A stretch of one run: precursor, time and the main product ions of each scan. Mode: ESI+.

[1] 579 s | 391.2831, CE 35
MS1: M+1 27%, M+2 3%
278.9797 | 100%
148.9486 | 89%
280.0651 | 81%
150.0092 | 57%
166.9366 | 42%
167.8089 | 29%
383.3093 | 13%
351.1518 | 11%
237.9580 | 8%
292.1438 | 7%
373.9785 | 7%
374.6558 | 6%
255.8224 | 4%

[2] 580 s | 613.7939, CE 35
550.1917 | 100%
605.1428 | 82%
586.4413 | 57%
591.4138 | 21%
416.7250 | 16%

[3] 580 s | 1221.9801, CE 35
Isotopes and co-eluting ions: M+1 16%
1090.0481 | 100%
990.0492 | 56%
890.0588 | 25%
878.0200 | 23%
766.2113 | 13%
1091.0814 | 12%
978.1030 | 12%
979.3528 | 8%
990.9661 | 8%
879.0267 | 6%
758.0141 | 4%
777.9586 | 4%

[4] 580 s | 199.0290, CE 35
157.9710 | 100%
181.0823 | 29%
120.9471 | 15%
97.0031 | 13%
82.9039 | 12%
111.0905 | 11%
163.1104 | 10%
180.2092 | 9%
94.9992 | 8%
122.0522 | 8%
106.9084 | 5%
152.8716 | 5%
171.1492 | 5%

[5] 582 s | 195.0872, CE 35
137.9637 | 100%
133.0135 | 5%

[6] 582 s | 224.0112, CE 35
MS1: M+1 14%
182.8667 | 100%
207.2193 | 29%

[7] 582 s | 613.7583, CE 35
513.4061 | 100%

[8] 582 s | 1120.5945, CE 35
890.1038 | 100%
371.5089 | 35%

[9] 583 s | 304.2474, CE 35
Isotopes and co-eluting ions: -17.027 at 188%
262.8242 | 100%
286.3193 | 67%
287.0321 | 32%
263.8694 | 27%
258.8472 | 20%
198.7830 | 12%
288.9980 | 10%
276.9359 | 10%
281.9766 | 8%
280.9858 | 7%

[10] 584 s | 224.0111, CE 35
182.9114 | 100%
207.0667 | 41%
178.0155 | 10%
208.2009 | 9%
179.8304 | 5%
206.0849 | 5%

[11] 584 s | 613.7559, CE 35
599.8157 | 100%
592.2256 | 40%
594.1531 | 36%
571.7720 | 25%
486.6545 | 25%
284.1819 | 19%
584.5646 | 13%

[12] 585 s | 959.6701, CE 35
932.7411 | 100%
880.8514 | 92%

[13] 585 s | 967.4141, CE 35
932.6863 | 100%

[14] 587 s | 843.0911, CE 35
591.1669 | 100%
810.3665 | 72%
398.9737 | 41%
333.3209 | 29%

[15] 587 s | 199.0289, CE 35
157.8675 | 100%
82.8911 | 21%
180.8992 | 17%
111.0315 | 15%
121.1351 | 15%
97.0628 | 12%
124.9873 | 9%
106.9194 | 6%
80.9530 | 6%
113.9882 | 6%
68.8894 | 5%
94.9531 | 5%
127.9679 | 4%

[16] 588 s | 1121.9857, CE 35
990.1594 | 100%
890.2164 | 44%
778.1598 | 31%
879.1591 | 27%
990.8634 | 20%
878.3215 | 19%
891.1700 | 13%
767.2062 | 8%
605.0834 | 7%
961.9822 | 6%
646.1849 | 4%

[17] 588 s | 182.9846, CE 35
141.9268 | 100%

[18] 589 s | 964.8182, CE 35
946.2097 | 100%
519.9075 | 18%

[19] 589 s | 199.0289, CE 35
157.9688 | 100%
82.9930 | 20%
110.9471 | 14%
107.1216 | 13%
96.9640 | 13%
121.0399 | 12%
181.1994 | 12%
163.1772 | 10%
92.9840 | 10%
86.0539 | 9%
95.0405 | 8%
68.8832 | 7%
80.9931 | 7%
125.0947 | 7%
135.0812 | 7%
114.1556 | 6%
122.1306 | 5%
122.9259 | 5%

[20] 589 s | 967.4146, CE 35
955.1240 | 100%
618.4725 | 30%
949.2661 | 19%

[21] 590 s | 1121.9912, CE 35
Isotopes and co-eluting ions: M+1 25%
990.0900 | 100%
890.2113 | 43%
991.2590 | 19%
778.1858 | 18%
878.0706 | 17%
1007.9844 | 9%
678.0593 | 5%
791.2277 | 4%

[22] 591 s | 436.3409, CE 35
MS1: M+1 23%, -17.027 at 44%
391.0692 | 100%
148.9804 | 6%

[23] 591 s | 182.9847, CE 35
141.9763 | 100%

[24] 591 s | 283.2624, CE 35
265.1802 | 100%
247.2401 | 25%
241.1311 | 9%
199.1263 | 8%
241.9493 | 8%
227.2413 | 7%
177.1341 | 6%
248.2230 | 6%
191.1972 | 6%
261.8215 | 6%
266.0995 | 5%

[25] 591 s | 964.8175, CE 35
571.4197 | 100%
810.0146 | 41%
919.3437 | 24%
873.5112 | 17%

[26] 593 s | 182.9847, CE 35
141.8379 | 100%

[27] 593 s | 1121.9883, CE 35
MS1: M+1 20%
990.0957 | 100%
878.0350 | 25%
990.9495 | 18%
890.2609 | 15%
790.1215 | 13%
778.4603 | 10%
779.1448 | 6%
745.9817 | 5%

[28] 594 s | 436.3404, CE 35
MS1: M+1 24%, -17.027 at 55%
391.0652 | 100%
267.2039 | 5%

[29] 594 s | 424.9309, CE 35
399.3213 | 100%
388.8221 | 98%
339.7673 | 36%
186.1860 | 26%
199.1749 | 25%
365.3071 | 21%
293.9984 | 17%
348.4251 | 15%

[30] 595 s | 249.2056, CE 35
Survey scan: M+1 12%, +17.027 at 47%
172.9075 | 100%
114.9158 | 38%
230.9460 | 16%
117.0118 | 11%
175.0818 | 7%

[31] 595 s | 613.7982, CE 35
596.9054 | 100%
385.9249 | 88%

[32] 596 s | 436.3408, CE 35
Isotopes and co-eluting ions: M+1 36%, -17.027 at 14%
390.9355 | 100%
417.9804 | 6%
415.6667 | 5%
278.9062 | 4%

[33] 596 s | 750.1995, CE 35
729.4731 | 100%
731.6862 | 16%

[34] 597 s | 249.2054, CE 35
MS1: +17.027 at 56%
172.9605 | 100%
114.8410 | 32%
116.9792 | 9%
175.1494 | 7%
230.8915 | 5%

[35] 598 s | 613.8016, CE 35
596.3497 | 100%
484.8849 | 78%
590.0228 | 59%
604.8560 | 46%
283.7826 | 24%

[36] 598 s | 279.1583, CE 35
204.8005 | 100%
149.0231 | 16%
167.0028 | 6%
238.0819 | 5%
260.7888 | 4%

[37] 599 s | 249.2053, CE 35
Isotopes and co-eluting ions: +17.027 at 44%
172.9154 | 100%
114.8683 | 39%
231.0753 | 9%
174.8795 | 7%
100.8918 | 5%

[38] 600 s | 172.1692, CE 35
130.8852 | 100%
153.9274 | 15%
154.8466 | 6%

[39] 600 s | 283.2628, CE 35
265.2209 | 100%
241.0840 | 49%
247.2983 | 39%
241.8116 | 34%
157.1964 | 34%
177.2173 | 28%
112.9914 | 26%
225.2710 | 21%
98.0361 | 18%
133.0415 | 18%
123.1122 | 17%
236.8792 | 16%
109.1409 | 10%
213.2327 | 8%
127.0162 | 5%

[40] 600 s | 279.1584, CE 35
204.8948 | 100%
148.8632 | 18%
261.1735 | 18%
204.2361 | 10%
233.0299 | 4%

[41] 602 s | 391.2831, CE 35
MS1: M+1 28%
167.9995 | 100%
148.9496 | 92%
211.9275 | 73%
167.1447 | 19%
347.1269 | 16%
150.0922 | 15%

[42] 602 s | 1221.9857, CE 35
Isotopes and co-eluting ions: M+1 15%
1090.0608 | 100%
990.0356 | 26%
890.1522 | 25%
878.1390 | 23%
991.2828 | 19%
977.9453 | 11%
1090.9675 | 10%
879.2222 | 6%
766.0583 | 5%
678.0181 | 5%
421.2662 | 5%

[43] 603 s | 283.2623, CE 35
265.1418 | 100%
241.1930 | 15%
135.1251 | 11%
148.9962 | 7%
212.9522 | 7%
265.8546 | 6%
208.9573 | 5%
168.8923 | 5%
121.1077 | 4%
122.9283 | 4%
132.9337 | 4%

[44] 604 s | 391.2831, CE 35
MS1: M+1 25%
166.9515 | 100%
148.9312 | 96%
279.9124 | 90%
261.2732 | 56%
278.9384 | 24%
150.0943 | 18%
200.0662 | 17%
352.2753 | 14%
334.2932 | 7%
378.3799 | 7%
269.1800 | 6%
168.1650 | 6%
374.6841 | 5%

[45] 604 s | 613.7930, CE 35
419.8058 | 100%
534.1218 | 53%
265.0818 | 48%
221.2459 | 36%

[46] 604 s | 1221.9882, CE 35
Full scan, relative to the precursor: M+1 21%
1090.0293 | 100%
990.1439 | 60%
878.1541 | 28%
778.2028 | 18%
889.9955 | 18%
978.0116 | 17%
1090.7957 | 9%
866.0731 | 8%
890.6418 | 7%
766.1967 | 6%
990.9956 | 5%
1193.6755 | 4%
978.9282 | 4%

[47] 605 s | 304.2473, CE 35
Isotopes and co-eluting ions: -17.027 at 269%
286.7897 | 100%
262.8406 | 79%
263.9222 | 40%
280.7866 | 24%
258.1719 | 18%
198.8632 | 16%
259.0164 | 11%
283.2241 | 10%
294.8542 | 6%
287.8736 | 5%
110.9302 | 5%

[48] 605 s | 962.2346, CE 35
929.5940 | 100%
285.1960 | 32%
732.8653 | 25%
936.2194 | 19%

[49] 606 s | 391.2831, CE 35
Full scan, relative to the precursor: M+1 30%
150.0118 | 100%
149.0764 | 56%
167.1025 | 44%
261.7779 | 22%
374.2639 | 20%
350.9020 | 13%
347.2108 | 8%
280.2618 | 8%
167.8556 | 7%

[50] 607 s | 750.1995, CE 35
750.5936 | 100%

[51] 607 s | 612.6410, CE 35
589.0665 | 100%
597.3243 | 56%
269.1783 | 36%
294.9275 | 22%
356.8525 | 19%
531.6136 | 19%
583.2129 | 15%
484.3360 | 13%

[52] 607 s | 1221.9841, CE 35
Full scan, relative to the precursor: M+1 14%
990.1791 | 100%
1090.0433 | 61%
766.1235 | 45%
890.2585 | 38%
878.1090 | 35%
991.0629 | 34%
528.0074 | 30%
867.0667 | 26%
979.2406 | 26%
1109.0310 | 22%
678.0472 | 22%
626.2661 | 20%
891.1460 | 18%
443.0813 | 17%
767.0033 | 14%
778.3810 | 9%

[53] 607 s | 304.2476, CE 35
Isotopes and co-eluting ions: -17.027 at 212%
263.8665 | 100%
262.7997 | 81%
287.0298 | 79%
286.3499 | 64%
258.9174 | 41%
280.8413 | 33%
257.9946 | 21%
283.8345 | 18%
288.7838 | 13%
218.9552 | 12%
188.9224 | 12%
244.9554 | 10%
204.1620 | 8%
202.1212 | 6%
199.1866 | 6%
285.2442 | 6%
292.2053 | 5%
281.7103 | 4%
183.0885 | 4%

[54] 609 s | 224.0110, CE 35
182.9631 | 100%
207.0928 | 25%
200.8805 | 7%
205.9668 | 6%
204.0959 | 4%

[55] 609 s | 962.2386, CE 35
507.7858 | 100%
925.9392 | 68%
923.5776 | 62%

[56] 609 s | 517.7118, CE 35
489.7946 | 100%
474.5734 | 21%
219.1354 | 19%

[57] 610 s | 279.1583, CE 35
204.7567 | 100%
166.8522 | 14%
149.0134 | 8%

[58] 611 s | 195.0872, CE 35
137.9585 | 100%
132.9163 | 6%
176.9797 | 5%
88.8851 | 4%

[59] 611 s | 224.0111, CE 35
182.9574 | 100%
207.0952 | 25%
178.0684 | 5%
205.8977 | 5%

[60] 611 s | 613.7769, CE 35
604.3246 | 100%
373.9670 | 53%
598.4930 | 52%
477.3112 | 33%
590.5270 | 28%
573.0789 | 18%
269.2542 | 17%
567.5048 | 14%
538.4698 | 6%

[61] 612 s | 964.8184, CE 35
956.0046 | 100%

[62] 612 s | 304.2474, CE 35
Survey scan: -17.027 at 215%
262.9631 | 100%
286.6893 | 81%
258.8371 | 28%
263.9239 | 23%
293.2521 | 14%
281.7463 | 13%
280.8029 | 7%
240.8907 | 7%
290.0428 | 6%
183.0359 | 6%

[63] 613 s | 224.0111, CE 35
182.8710 | 100%
207.0781 | 26%
206.0365 | 12%
178.0058 | 8%

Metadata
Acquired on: LTQ-FT (Thermo Fisher Scientific)
Sample: a blank or control run
Project: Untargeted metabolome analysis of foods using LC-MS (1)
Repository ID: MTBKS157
